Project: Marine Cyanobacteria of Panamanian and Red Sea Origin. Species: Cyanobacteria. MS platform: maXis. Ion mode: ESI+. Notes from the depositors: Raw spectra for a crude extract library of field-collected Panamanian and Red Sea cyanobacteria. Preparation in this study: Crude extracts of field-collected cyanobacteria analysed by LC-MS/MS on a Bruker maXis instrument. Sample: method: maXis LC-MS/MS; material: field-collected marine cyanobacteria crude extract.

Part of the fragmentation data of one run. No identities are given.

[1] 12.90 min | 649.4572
649.464 (100), 647.447 (69), 213.077 (31), 264.269 (25), 589.445 (22), 535.320 (19), 477.316 (15), 632.635 (13), 177.053 (10), 537.336 (10), 423.194 (9), 536.329 (7), 590.461 (7), 149.058 (7), 538.343 (7), 365.189 (6), 265.271 (6), 214.079 (6), 424.206 (5), 167.070 (5), 478.322 (5), 211.060 (5), 153.051 (4), 591.438 (4), 425.219 (4), 633.628 (4), 252.264 (4), 646.495 (4)

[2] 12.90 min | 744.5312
251.092 (100), 744.540 (88), 406.332 (57), 742.522 (43), 687.480 (41), 269.102 (40), 205.086 (26), 486.379 (24), 233.081 (24), 236.149 (22), 575.355 (21), 252.092 (18), 496.360 (16), 223.097 (14), 688.485 (14), 635.377 (13), 407.335 (13), 187.080 (12), 381.226 (11), 308.148 (10), 576.360 (10), 487.381 (9), 740.605 (9), 684.524 (9), 572.386 (9), 685.524 (9), 189.089 (8), 270.104 (8)

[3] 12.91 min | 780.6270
780.636 (100), 776.632 (64), 498.381 (63), 778.636 (56), 522.381 (50), 524.395 (46), 236.149 (44), 777.643 (43), 639.511 (27), 500.392 (25), 480.371 (24), 776.531 (22), 332.173 (19), 523.377 (18), 528.399 (16), 504.378 (16), 628.475 (16), 496.357 (16), 104.104 (15), 494.345 (15), 515.378 (14), 762.614 (14), 525.395 (14), 733.581 (14), 146.119 (13), 664.414 (12), 305.151 (12), 506.380 (12)

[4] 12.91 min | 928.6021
928.609 (100), 390.190 (34), 926.668 (17), 372.180 (13), 868.592 (13), 349.178 (9), 869.596 (9), 344.185 (9), 122.095 (8), 408.206 (8), 870.604 (8), 354.168 (8), 925.631 (7), 326.178 (7), 589.439 (6), 317.166 (6), 289.056 (6), 155.108 (5), 225.145 (5), 858.552 (5), 872.646 (5), 927.032 (5), 756.469 (5), 926.595 (5), 336.159 (4), 871.591 (4), 924.625 (4), 925.530 (4)

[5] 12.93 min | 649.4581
647.446 (100), 649.460 (60), 264.266 (34), 632.634 (21), 535.322 (16), 213.076 (11), 537.333 (11), 282.281 (11), 536.329 (10), 633.635 (10), 589.444 (10), 646.499 (9), 477.318 (9), 423.197 (9), 376.392 (7), 363.178 (7), 149.059 (7), 193.050 (6), 211.059 (6), 265.268 (6), 647.562 (6), 634.645 (6), 407.189 (6), 647.612 (5), 424.217 (5), 475.300 (5), 590.446 (5), 614.617 (5)

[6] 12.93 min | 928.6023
928.614 (100), 390.193 (18), 926.666 (17), 326.179 (14), 868.590 (14), 372.183 (13), 869.602 (12), 344.185 (11), 327.172 (7), 870.611 (7), 408.200 (7), 486.272 (6), 925.646 (6), 391.193 (5), 345.173 (5), 924.524 (5), 924.640 (5), 373.184 (4), 354.170 (4), 521.335 (4), 317.181 (4), 180.143 (4), 924.716 (4), 331.131 (4), 808.575 (4), 926.767 (4), 263.092 (4), 400.242 (4)

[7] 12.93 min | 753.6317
750.623 (100), 751.627 (75), 753.641 (42), 709.381 (38), 711.379 (34), 712.384 (24), 710.386 (22), 474.380 (22), 236.149 (17), 749.511 (14), 749.611 (13), 498.378 (12), 496.363 (9), 750.511 (8), 520.364 (8), 500.393 (5), 446.343 (4), 751.524 (4), 713.380 (4), 472.360 (4), 104.106 (4), 456.368 (3), 750.412 (3), 502.349 (3)

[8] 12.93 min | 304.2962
304.300 (100), 212.238 (21), 213.240 (17), 261.084 (9), 91.019 (7), 260.071 (5)

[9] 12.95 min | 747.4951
747.504 (100), 251.092 (41), 709.380 (35), 269.102 (31), 233.080 (22), 687.479 (20), 744.539 (17), 406.333 (16), 745.541 (11), 575.357 (11), 710.386 (10), 711.382 (9), 486.380 (8), 252.095 (8), 688.485 (7), 515.336 (7), 205.087 (7), 187.075 (7), 684.517 (6), 496.362 (6), 223.096 (6), 627.464 (6), 407.335 (5), 236.150 (5), 576.361 (5), 635.375 (5), 308.149 (4), 685.519 (4)

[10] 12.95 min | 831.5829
831.594 (100), 829.597 (27), 828.559 (21), 295.120 (18), 658.425 (16), 770.556 (14), 277.108 (14), 719.472 (13), 249.111 (13), 720.471 (12), 334.170 (11), 333.147 (8), 710.541 (8), 389.195 (7), 159.122 (7), 231.101 (7), 828.693 (7), 607.345 (7), 732.581 (7), 558.472 (6), 283.075 (6), 337.126 (6), 363.158 (6), 772.540 (6), 352.180 (6), 474.384 (6), 598.410 (6), 475.385 (6)

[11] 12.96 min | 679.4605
455.219 (100), 446.350 (71), 679.467 (68), 236.150 (39), 375.250 (26), 456.224 (23), 472.365 (20), 444.326 (18), 677.521 (16), 447.349 (16), 428.333 (15), 474.380 (15), 677.574 (12), 429.348 (12), 568.344 (12), 448.346 (11), 567.343 (11), 137.047 (10), 456.372 (10), 473.360 (9), 676.490 (9), 663.453 (8), 341.007 (7), 378.296 (7), 146.119 (7), 325.137 (7), 454.350 (7), 366.316 (6)

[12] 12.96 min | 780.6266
780.635 (100), 778.619 (96), 777.641 (94), 776.642 (86), 498.379 (73), 236.149 (62), 777.545 (51), 522.380 (48), 496.361 (46), 500.395 (44), 524.390 (37), 732.576 (36), 776.538 (35), 104.108 (32), 132.102 (31), 628.474 (29), 516.387 (28), 639.512 (28), 499.376 (27), 494.351 (26), 601.500 (25), 506.386 (22), 778.528 (21), 173.133 (20), 523.379 (19), 504.367 (19), 551.416 (18), 612.317 (18)

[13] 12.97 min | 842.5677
842.574 (100), 346.163 (32), 300.161 (12), 670.429 (11), 328.153 (11), 610.399 (11), 782.552 (11), 730.449 (10), 839.613 (8), 272.168 (8), 364.177 (8), 840.636 (8), 122.097 (8), 533.270 (6), 366.187 (6), 731.448 (6), 587.360 (6), 588.363 (6), 671.442 (6), 318.165 (6), 273.153 (5), 284.164 (5), 347.168 (5), 146.116 (5), 404.211 (5), 498.287 (5), 783.550 (5), 775.525 (5)

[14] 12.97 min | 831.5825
829.598 (100), 828.553 (52), 719.478 (43), 474.370 (32), 334.160 (27), 288.163 (23), 277.108 (22), 734.590 (22), 295.119 (21), 352.170 (20), 771.549 (19), 658.431 (18), 249.112 (18), 720.476 (15), 157.099 (15), 259.095 (15), 828.637 (15), 260.101 (14), 498.388 (14), 769.541 (13), 357.145 (13), 278.105 (13), 813.604 (13), 231.103 (12), 244.145 (12), 721.469 (12), 555.491 (12), 662.381 (12)

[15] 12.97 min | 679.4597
679.466 (100), 236.150 (93), 455.215 (77), 446.348 (67), 472.359 (47), 474.375 (38), 447.353 (37), 375.248 (27), 567.340 (26), 677.591 (26), 677.480 (26), 456.218 (24), 444.327 (21), 428.335 (20), 568.347 (13), 454.357 (11), 200.128 (11), 474.418 (11), 455.292 (11), 121.099 (10), 500.396 (10), 376.262 (9), 658.628 (9), 675.464 (9), 657.426 (8), 676.499 (8), 444.403 (8), 448.379 (8)

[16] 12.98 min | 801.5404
801.548 (100), 521.311 (28), 523.328 (9), 104.105 (8), 799.580 (8), 502.401 (8), 146.117 (8), 135.117 (7), 797.702 (6), 110.087 (6), 165.095 (6), 108.079 (6), 122.097 (6), 499.312 (5), 798.598 (5), 504.359 (4), 136.114 (4), 797.592 (4), 520.367 (4), 627.524 (4), 758.583 (4), 522.316 (4), 799.802 (4)

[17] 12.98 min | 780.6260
780.634 (100), 778.625 (49), 777.639 (47), 776.634 (33), 500.396 (29), 777.543 (25), 236.151 (25), 498.380 (21), 522.381 (18), 524.390 (18), 776.536 (17), 146.116 (16), 132.105 (15), 732.574 (14), 520.371 (13), 237.145 (12), 499.378 (12), 104.108 (11), 332.168 (10), 144.103 (10), 113.060 (10), 523.379 (10), 215.148 (9), 515.383 (9), 761.596 (9), 501.191 (8), 416.275 (8), 525.413 (8)

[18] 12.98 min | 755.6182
474.379 (100), 236.150 (68), 753.638 (68), 751.626 (58), 711.381 (52), 752.627 (39), 520.363 (38), 712.380 (36), 456.369 (23), 496.364 (23), 498.379 (22), 502.352 (17), 475.382 (16), 713.382 (16), 144.101 (14), 500.399 (14), 446.347 (14), 521.366 (13), 522.378 (11), 494.349 (11), 710.386 (11), 237.150 (11), 478.349 (10), 548.391 (9), 495.354 (8), 104.107 (8), 447.355 (7), 473.361 (7)

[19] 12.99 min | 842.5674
842.575 (100), 346.166 (30), 782.554 (15), 318.170 (15), 300.160 (11), 783.557 (10), 328.154 (9), 282.147 (9), 364.177 (8), 670.427 (7), 347.170 (7), 730.453 (6), 722.530 (5), 671.430 (4), 840.703 (4), 587.357 (4), 610.408 (3), 273.167 (3), 775.526 (3), 301.160 (3), 122.097 (3), 272.159 (3), 611.427 (3), 838.615 (3), 498.279 (3), 319.168 (3), 784.557 (3), 227.141 (2)

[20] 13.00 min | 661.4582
661.465 (100), 549.340 (15), 262.250 (9), 225.076 (8), 550.346 (6), 659.475 (5), 437.216 (4), 659.429 (4), 377.193 (4), 265.075 (3), 489.320 (3), 180.073 (3), 179.070 (3), 236.150 (3), 646.613 (3), 325.085 (3), 659.622 (2), 304.167 (2), 657.501 (2), 438.220 (2), 601.435 (2), 658.500 (2), 263.253 (2), 546.369 (2), 197.082 (2), 290.148 (2), 647.631 (2), 280.258 (2)

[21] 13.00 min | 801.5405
801.550 (100), 521.313 (25), 799.675 (13), 799.619 (13), 522.311 (11), 315.208 (10), 389.210 (9), 497.390 (9), 798.624 (8), 297.145 (8), 703.499 (7), 799.532 (7), 519.313 (6), 690.468 (6), 798.680 (6), 263.232 (5)

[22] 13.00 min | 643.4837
643.489 (100), 641.334 (12), 225.074 (7), 475.306 (6), 146.117 (6), 262.254 (6), 417.253 (5), 587.434 (5), 640.462 (5), 165.049 (5), 226.079 (5), 343.215 (5), 197.082 (4), 641.566 (4), 641.492 (4), 383.211 (4), 468.354 (4), 625.474 (4), 211.067 (4), 212.056 (4), 640.568 (3), 641.435 (3)

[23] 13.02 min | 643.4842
643.490 (100), 225.077 (5), 151.074 (4), 641.335 (4), 475.311 (4), 641.501 (4), 640.441 (4), 289.208 (3), 641.585 (3), 211.058 (3), 640.501 (3), 640.548 (3), 255.232 (3), 316.265 (3), 279.223 (3), 226.082 (3), 180.074 (2), 207.070 (2), 363.174 (2), 467.339 (2), 453.316 (2), 197.082 (2), 629.613 (2), 640.581 (2)

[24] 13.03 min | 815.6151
815.619 (100), 812.628 (16), 813.618 (16), 706.532 (12), 482.272 (11), 811.630 (11), 236.158 (11), 796.663 (11), 300.155 (9), 400.258 (8), 346.165 (7), 813.783 (7), 199.892 (7), 534.280 (6), 706.573 (6), 225.070 (6), 812.507 (5), 312.300 (5), 813.494 (5), 421.276 (5), 536.248 (5), 662.533 (5), 260.128 (5), 550.422 (5), 465.263 (4), 500.393 (4)

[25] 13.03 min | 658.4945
225.076 (100), 549.339 (63), 656.486 (39), 489.319 (29), 656.542 (28), 601.446 (28), 377.194 (27), 437.216 (25), 179.071 (24), 207.065 (19), 226.079 (18), 550.340 (17), 546.378 (17), 467.334 (16), 161.059 (16), 544.359 (14), 490.324 (13), 545.360 (11), 243.088 (11), 151.077 (10), 337.192 (9), 446.353 (9), 197.081 (9), 355.213 (9), 602.446 (8), 547.383 (8), 378.194 (8), 434.253 (8)

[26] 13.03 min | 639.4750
225.076 (100), 207.067 (24), 467.335 (22), 197.079 (21), 226.082 (21), 179.072 (18), 355.213 (16), 189.057 (13), 356.214 (13), 264.124 (13), 151.074 (11), 337.199 (11), 468.345 (10), 637.471 (10), 277.215 (10), 243.086 (10), 637.636 (9), 115.084 (8), 244.167 (8), 338.208 (7), 133.064 (6), 180.084 (6), 161.056 (6), 636.460 (6), 637.371 (6), 603.485 (5)

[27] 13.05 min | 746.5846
251.092 (100), 746.592 (77), 744.539 (51), 406.332 (31), 709.383 (28), 233.079 (25), 236.151 (20), 407.335 (19), 205.086 (17), 575.355 (16), 486.375 (16), 496.362 (15), 252.096 (13), 684.514 (12), 116.070 (11), 223.095 (10), 465.405 (10), 460.363 (9), 572.395 (9), 470.387 (9), 522.379 (8), 687.487 (8), 484.364 (7), 710.385 (7), 632.410 (7), 468.365 (7), 380.316 (7), 461.371 (6)

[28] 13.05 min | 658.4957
225.076 (100), 658.503 (49), 489.318 (41), 601.442 (38), 549.340 (30), 207.066 (30), 656.486 (25), 179.071 (22), 377.193 (21), 161.059 (13), 189.054 (13), 437.213 (12), 546.377 (12), 197.081 (10), 602.445 (9), 656.545 (9), 550.343 (8), 490.324 (8), 467.335 (7), 355.214 (7), 378.199 (6), 468.342 (6), 226.080 (6), 151.074 (6), 243.086 (6), 544.365 (6), 434.251 (5), 133.063 (5)

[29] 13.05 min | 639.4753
225.076 (100), 355.212 (36), 179.072 (28), 243.084 (24), 207.065 (21), 161.060 (16), 226.079 (14), 189.057 (12), 197.079 (11), 356.229 (8), 337.204 (8), 468.339 (8), 467.337 (7), 150.097 (7), 264.118 (7), 469.340 (6), 636.531 (6), 105.071 (6), 355.264 (6), 636.444 (6), 105.028 (5), 283.142 (5), 283.263 (5), 637.497 (5), 639.470 (5), 282.137 (4), 296.337 (4), 412.205 (4)

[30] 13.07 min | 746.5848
746.591 (100), 251.091 (95), 406.331 (32), 236.149 (32), 744.537 (25), 486.376 (23), 233.081 (20), 709.379 (20), 407.335 (18), 205.085 (18), 522.378 (12), 496.361 (11), 460.364 (11), 252.095 (10), 144.103 (9), 632.407 (9), 687.478 (9), 116.071 (9), 465.406 (8), 189.092 (8), 688.489 (8), 291.267 (8), 710.389 (8), 402.262 (8), 487.378 (7), 488.384 (7), 206.090 (6), 252.135 (6)

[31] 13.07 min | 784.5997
784.605 (100), 146.116 (71), 236.150 (21), 498.377 (21), 780.632 (20), 781.641 (15), 500.396 (13), 520.364 (10), 237.156 (10), 504.373 (10), 522.374 (10), 524.394 (8), 150.130 (8), 499.381 (8), 472.361 (8), 144.107 (7), 523.387 (7), 781.536 (7), 332.162 (7), 388.071 (6), 474.369 (6), 480.369 (6), 496.358 (5), 502.359 (5), 530.352 (5), 782.659 (5), 147.119 (5), 162.112 (5)

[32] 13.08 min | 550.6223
550.627 (100), 257.187 (10), 547.385 (6), 224.167 (6), 298.344 (4), 119.084 (4), 548.457 (4)

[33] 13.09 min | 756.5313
756.538 (100), 320.149 (27), 236.149 (22), 474.377 (19), 753.640 (15), 754.629 (15), 584.392 (12), 498.377 (11), 696.518 (10), 644.411 (9), 520.363 (8), 475.381 (8), 752.630 (7), 302.140 (7), 274.145 (7), 472.264 (7), 480.367 (6), 585.393 (5), 645.422 (5), 256.133 (5), 321.153 (5), 456.374 (4), 292.154 (4), 697.521 (4), 246.149 (3), 496.366 (3), 532.288 (3), 669.508 (3)

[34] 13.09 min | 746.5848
746.592 (100), 406.331 (41), 460.361 (31), 236.149 (28), 486.379 (24), 407.332 (12), 251.093 (12), 744.534 (11), 465.404 (11), 709.377 (10), 688.507 (10), 744.599 (9), 522.383 (9), 470.381 (9), 116.071 (8), 228.081 (7), 487.381 (7), 144.100 (7), 406.378 (6), 743.530 (6), 484.363 (6), 496.364 (6), 576.386 (6), 233.083 (5), 497.374 (5), 291.263 (5), 666.531 (5), 689.514 (5)

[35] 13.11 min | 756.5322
756.538 (100), 498.380 (45), 320.150 (35), 236.149 (32), 474.379 (23), 753.641 (14), 696.518 (11), 584.396 (10), 754.629 (10), 499.382 (9), 644.412 (9), 302.139 (8), 480.371 (8), 520.364 (8), 256.133 (7), 697.521 (7), 585.396 (6), 321.152 (6), 274.142 (6), 669.509 (5), 472.266 (5), 292.151 (5), 752.627 (5), 475.381 (5), 456.367 (4), 246.149 (4), 144.101 (4), 228.138 (4)

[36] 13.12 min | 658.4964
658.501 (100), 225.076 (65), 546.376 (19), 549.338 (18), 207.064 (12), 377.195 (11), 489.321 (11), 434.251 (11), 467.336 (9), 656.544 (9), 601.442 (8), 179.069 (7), 243.084 (7), 226.077 (7), 161.058 (6), 236.149 (5), 337.199 (5), 446.346 (4), 602.447 (4), 655.510 (4), 151.073 (4), 490.316 (4), 547.381 (4), 475.399 (4), 308.264 (4), 197.080 (4), 355.218 (3), 438.211 (3)

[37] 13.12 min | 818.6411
818.648 (100), 706.525 (28), 306.133 (19), 550.408 (14), 815.645 (13), 707.526 (12), 816.644 (11), 594.404 (10), 464.258 (9), 595.408 (9), 267.175 (9), 273.190 (9), 364.173 (9), 446.258 (8), 149.116 (8), 776.127 (8), 198.073 (8), 214.122 (8), 436.270 (8), 227.066 (8), 400.241 (8), 734.631 (8), 345.219 (7), 482.276 (7), 551.417 (7), 438.290 (6), 537.353 (6), 562.409 (6)

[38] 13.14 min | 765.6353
761.607 (100), 762.613 (81), 499.381 (41), 763.616 (36), 765.638 (29), 236.149 (27), 498.380 (16), 500.386 (15), 481.367 (8), 237.151 (7), 763.532 (7), 761.511 (6), 734.598 (6), 539.342 (5), 474.377 (5), 480.363 (5), 200.129 (5), 511.289 (5), 762.750 (5), 104.105 (5), 762.513 (4), 538.334 (4), 238.156 (4), 501.388 (4), 482.375 (4), 456.371 (4), 162.110 (4), 499.031 (4)

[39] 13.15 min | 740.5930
736.597 (100), 737.602 (63), 738.617 (35), 500.389 (22), 236.150 (17), 575.428 (16), 475.373 (15), 472.362 (15), 474.371 (10), 473.364 (10), 144.097 (9), 237.152 (9), 499.379 (9), 684.591 (9), 576.440 (8), 486.370 (7), 238.155 (7), 498.385 (6), 501.385 (6), 737.498 (5), 591.239 (5), 460.357 (5), 460.391 (5), 683.508 (5), 456.354 (5), 482.378 (5), 735.607 (4), 302.207 (4)

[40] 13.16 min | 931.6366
931.639 (100), 928.673 (71), 929.677 (45), 928.612 (14), 872.622 (13), 305.096 (12), 287.086 (12), 323.111 (11), 295.115 (11), 819.519 (11), 342.121 (10), 757.478 (10), 871.621 (9), 362.162 (9), 372.184 (9), 146.127 (9), 390.192 (8), 927.689 (8), 869.652 (8), 873.629 (8), 207.138 (7), 306.103 (7), 927.556 (7), 341.136 (7), 233.075 (7), 217.108 (7), 354.167 (6), 930.080 (6)

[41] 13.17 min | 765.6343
761.610 (100), 762.614 (87), 763.620 (36), 499.381 (34), 500.386 (25), 498.377 (25), 765.641 (21), 236.150 (20), 237.151 (10), 481.370 (10), 480.368 (9), 474.379 (7), 482.375 (7), 238.152 (5), 162.109 (5), 762.523 (5), 144.100 (5), 761.515 (5), 760.635 (4), 735.592 (4), 158.117 (4), 650.468 (3), 734.594 (3), 762.193 (3)

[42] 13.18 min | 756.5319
498.380 (100), 236.149 (29), 756.540 (22), 480.367 (20), 499.382 (13), 474.379 (10), 144.102 (6), 753.636 (5), 754.626 (4), 520.364 (4), 475.381 (4), 481.371 (3), 696.518 (3), 320.150 (3)

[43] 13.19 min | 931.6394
931.648 (100), 928.685 (57), 323.117 (35), 929.669 (27), 871.626 (21), 305.100 (16), 857.562 (14), 868.655 (12), 231.097 (11), 819.496 (11), 259.099 (11), 565.280 (10), 760.512 (10), 927.667 (10), 277.107 (9), 362.166 (9), 324.116 (8), 579.266 (8), 759.506 (7), 104.062 (7), 175.112 (7), 274.131 (7), 306.096 (7), 873.647 (7), 929.803 (7), 390.196 (6), 146.116 (6), 699.470 (6)

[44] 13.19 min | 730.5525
472.364 (100), 236.150 (89), 474.379 (70), 498.379 (49), 454.352 (23), 496.363 (19), 480.368 (18), 473.365 (13), 456.367 (12), 144.101 (10), 475.383 (9), 478.352 (8), 499.382 (8), 494.346 (7), 237.152 (7), 162.111 (5), 730.557 (5), 200.127 (4), 455.362 (4), 497.367 (3), 446.352 (3), 457.364 (3), 476.335 (3)

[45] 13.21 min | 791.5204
791.526 (100), 789.621 (36), 511.287 (21), 788.629 (20), 535.284 (14), 512.290 (13), 615.501 (11), 146.115 (10), 789.462 (8), 409.344 (8), 616.522 (7), 568.563 (7), 211.236 (7), 531.386 (6), 629.470 (6), 467.290 (6), 535.365 (6), 483.286 (5), 236.150 (5), 536.286 (5), 787.638 (5), 337.267 (5), 529.386 (5), 474.375 (4), 645.474 (4), 313.279 (4), 314.279 (4), 758.575 (4)

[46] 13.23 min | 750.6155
750.625 (100), 748.608 (48), 747.657 (36), 747.594 (33), 746.594 (24), 406.333 (22), 748.663 (19), 460.362 (11), 407.339 (9), 236.150 (8), 291.271 (8), 496.364 (7), 474.377 (7), 461.540 (5), 466.417 (5), 497.363 (5), 465.397 (5), 461.363 (5), 710.371 (5), 522.378 (5), 498.367 (5), 116.070 (4), 509.303 (4), 468.361 (4), 494.364 (4), 361.324 (4), 132.109 (4), 488.407 (4)

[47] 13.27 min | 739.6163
735.600 (100), 736.605 (68), 475.384 (32), 236.151 (28), 474.382 (21), 737.609 (20), 497.370 (12), 476.386 (11), 237.154 (9), 498.370 (9), 457.374 (6), 473.369 (6), 456.368 (5), 479.359 (5), 496.365 (4), 472.365 (4), 477.387 (4), 499.384 (3)

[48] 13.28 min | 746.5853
406.334 (100), 460.370 (98), 236.148 (94), 486.377 (61), 407.339 (57), 461.370 (51), 488.398 (39), 522.383 (33), 487.382 (31), 744.611 (27), 237.156 (25), 709.381 (24), 494.347 (23), 743.563 (23), 496.368 (22), 514.414 (22), 466.417 (22), 744.562 (21), 469.366 (20), 460.280 (20), 504.368 (20), 380.332 (19), 173.049 (19), 465.407 (18), 115.903 (17), 495.346 (17), 236.053 (16), 408.352 (16)

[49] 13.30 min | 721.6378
721.643 (100), 380.316 (53), 719.620 (22), 381.317 (15), 116.069 (11), 378.301 (10), 439.389 (9), 236.148 (9), 718.597 (8), 460.365 (8), 718.545 (8), 265.248 (7), 496.356 (6), 458.349 (6), 497.362 (6), 266.252 (6), 458.382 (4), 366.301 (4), 382.322 (4), 398.321 (4), 479.356 (4), 282.280 (4), 243.211 (3), 607.395 (3), 719.487 (3), 362.308 (3), 442.351 (3), 252.130 (3)

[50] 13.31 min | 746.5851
746.594 (100), 406.332 (41), 407.338 (28), 236.149 (26), 460.362 (21), 486.380 (14), 709.364 (14), 522.374 (12), 744.604 (11), 710.388 (10), 744.563 (9), 488.393 (7), 466.406 (7), 144.096 (7), 478.349 (6), 743.605 (6), 484.369 (6), 495.359 (6), 461.368 (6), 487.375 (6), 497.371 (5), 465.400 (5), 538.374 (5), 408.349 (5), 489.397 (5), 508.364 (5), 728.955 (5), 743.540 (5)

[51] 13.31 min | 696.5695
696.574 (100), 460.361 (39), 236.148 (33), 693.612 (23), 472.359 (22), 694.620 (17), 454.341 (12), 162.114 (12), 693.484 (12), 463.347 (11), 694.497 (10), 311.291 (10), 352.284 (10), 105.116 (10), 693.426 (8), 116.071 (8), 144.100 (8), 474.366 (7), 461.360 (7), 442.343 (7), 353.319 (7), 432.302 (6), 380.313 (6), 692.618 (6), 500.399 (6), 148.102 (5)
